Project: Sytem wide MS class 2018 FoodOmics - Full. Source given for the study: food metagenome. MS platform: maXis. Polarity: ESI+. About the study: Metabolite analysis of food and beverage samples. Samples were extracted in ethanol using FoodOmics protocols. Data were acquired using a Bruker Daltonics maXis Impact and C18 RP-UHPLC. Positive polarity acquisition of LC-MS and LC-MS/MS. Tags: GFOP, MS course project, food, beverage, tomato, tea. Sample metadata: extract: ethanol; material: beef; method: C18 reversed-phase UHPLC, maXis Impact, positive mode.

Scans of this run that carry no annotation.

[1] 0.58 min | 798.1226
[159.091]=100,[160.079]=23,[177.103]=54,[178.104]=6,[622.029]=9,[623.029]=5,[705.982]=5

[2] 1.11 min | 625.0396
[477.988]=5,[540.005]=12,[622.029]=100,[623.032]=18

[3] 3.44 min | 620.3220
[156.078]=5,[269.934]=4,[289.944]=7,[291.938]=4,[329.958]=4,[331.953]=11,[351.959]=8,[353.958]=5,[393.970]=20,[413.977]=16,[415.972]=13,[455.989]=20,[457.985]=7,[475.994]=23,[477.989]=39,[540.006]=100,[541.007]=12,[558.016]=35

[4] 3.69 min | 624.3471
[540.005]=11,[622.029]=100

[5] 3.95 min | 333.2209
[86.097]=38,[110.071]=100,[111.074]=11,[138.067]=6,[157.132]=17,[164.119]=20,[166.061]=34,[178.133]=16,[209.140]=40,[223.155]=13,[234.123]=20,[237.133]=12,[251.150]=32,[252.151]=4

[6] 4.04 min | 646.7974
[145.050]=7,[457.207]=43,[457.705]=11,[512.238]=11,[526.759]=36,[527.259]=20,[527.753]=14,[535.761]=100,[536.259]=43,[536.760]=8,[556.770]=8,[565.766]=23,[566.270]=11,[592.386]=6,[616.789]=25,[617.293]=21,[644.012]=7,[646.801]=38

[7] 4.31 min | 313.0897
[108.045]=32,[154.055]=6,[155.069]=5,[156.012]=31,[156.077]=100,[173.056]=7,[218.027]=10,[230.077]=6,[245.102]=13,[311.079]=26,[313.089]=9

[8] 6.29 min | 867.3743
[453.168]=100,[454.173]=37,[455.168]=10,[456.170]=4

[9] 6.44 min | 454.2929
[282.279]=100,[283.281]=22,[311.256]=18

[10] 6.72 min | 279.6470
[86.100]=20,[98.986]=18,[104.107]=21,[112.991]=15,[124.999]=58,[128.984]=14,[131.001]=10,[136.932]=24,[149.012]=12,[154.940]=22,[172.952]=21,[180.957]=24,[181.024]=13,[184.074]=100,[185.072]=16,[198.969]=25,[216.980]=20,[240.099]=33

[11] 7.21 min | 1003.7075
[104.107]=26,[184.073]=26,[445.274]=4,[480.344]=45,[481.348]=19,[482.359]=37,[483.365]=14,[485.258]=5,[502.322]=7,[504.350]=10,[522.355]=100,[523.361]=34,[524.356]=5,[544.335]=11,[1001.697]=11,[1003.694]=8

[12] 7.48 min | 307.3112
[110.085]=4,[123.092]=2,[305.296]=11,[307.311]=100

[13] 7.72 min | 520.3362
[104.106]=16,[184.073]=75,[195.001]=9,[445.268]=5,[506.356]=6,[517.372]=100,[518.374]=60

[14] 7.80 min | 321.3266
[123.095]=3,[319.311]=10,[321.326]=100

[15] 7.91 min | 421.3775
[144.081]=2,[184.072]=3,[307.317]=3,[335.343]=15,[421.379]=100

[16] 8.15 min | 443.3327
[184.072]=15,[441.352]=6,[443.334]=100

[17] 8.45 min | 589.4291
[184.069]=4,[587.551]=29,[589.431]=100

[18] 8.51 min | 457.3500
[124.997]=4,[137.046]=10,[184.074]=16,[457.351]=100

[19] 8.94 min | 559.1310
[559.132]=100

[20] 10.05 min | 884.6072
[184.074]=5,[226.952]=3,[881.749]=5,[884.607]=100

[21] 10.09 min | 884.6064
[184.076]=5,[283.017]=9,[881.743]=7,[882.773]=7,[884.607]=100

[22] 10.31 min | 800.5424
[125.003]=5,[184.073]=100,[185.078]=5,[226.952]=11,[320.863]=6,[341.304]=4,[739.492]=4,[797.546]=5,[798.558]=10,[800.540]=22

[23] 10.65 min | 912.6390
[912.639]=100

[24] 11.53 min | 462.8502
[90.977]=100,[158.965]=81,[195.971]=35,[226.953]=83

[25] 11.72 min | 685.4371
[685.437]=100

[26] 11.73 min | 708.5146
[200.956]=20,[336.927]=5,[439.205]=9,[495.268]=72,[496.272]=16,[497.273]=7,[551.332]=90,[552.331]=33,[553.338]=8,[607.321]=6,[607.392]=100,[608.397]=49,[663.455]=88,[664.460]=37,[665.466]=9

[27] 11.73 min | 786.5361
[123.093]=11,[124.087]=100,[125.084]=20

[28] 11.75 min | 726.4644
[685.436]=100,[686.440]=48,[687.443]=10

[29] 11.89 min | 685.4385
[158.964]=5,[615.498]=75,[616.499]=44,[617.498]=8,[685.438]=100

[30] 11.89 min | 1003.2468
[226.952]=11,[355.071]=6,[362.927]=5,[371.095]=6,[1003.245]=100

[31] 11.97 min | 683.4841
[90.977]=5,[559.525]=7,[615.494]=100,[616.503]=30,[617.500]=8

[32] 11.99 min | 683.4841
[615.497]=100,[616.503]=30,[617.505]=5

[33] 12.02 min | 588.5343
[216.925]=5,[588.537]=100

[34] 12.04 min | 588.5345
[226.952]=2,[588.534]=100

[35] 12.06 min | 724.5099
[588.533]=100,[589.535]=50,[590.540]=8,[685.435]=15,[686.431]=4

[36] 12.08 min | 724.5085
[158.963]=6,[216.925]=6,[588.534]=100,[589.534]=47,[590.531]=7,[685.437]=14,[686.429]=6

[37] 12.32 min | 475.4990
[473.337]=8,[473.487]=12,[475.500]=100

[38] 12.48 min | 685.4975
[158.964]=5,[226.952]=5,[617.511]=100,[618.513]=43,[619.521]=7

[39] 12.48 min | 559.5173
[559.518]=100

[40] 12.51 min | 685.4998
[617.513]=100,[618.516]=41,[619.519]=11

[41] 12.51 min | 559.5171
[90.977]=6,[559.517]=100

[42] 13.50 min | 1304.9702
[622.028]=5,[701.962]=100,[702.956]=14,[703.962]=40,[704.966]=6,[711.955]=6,[1304.967]=13
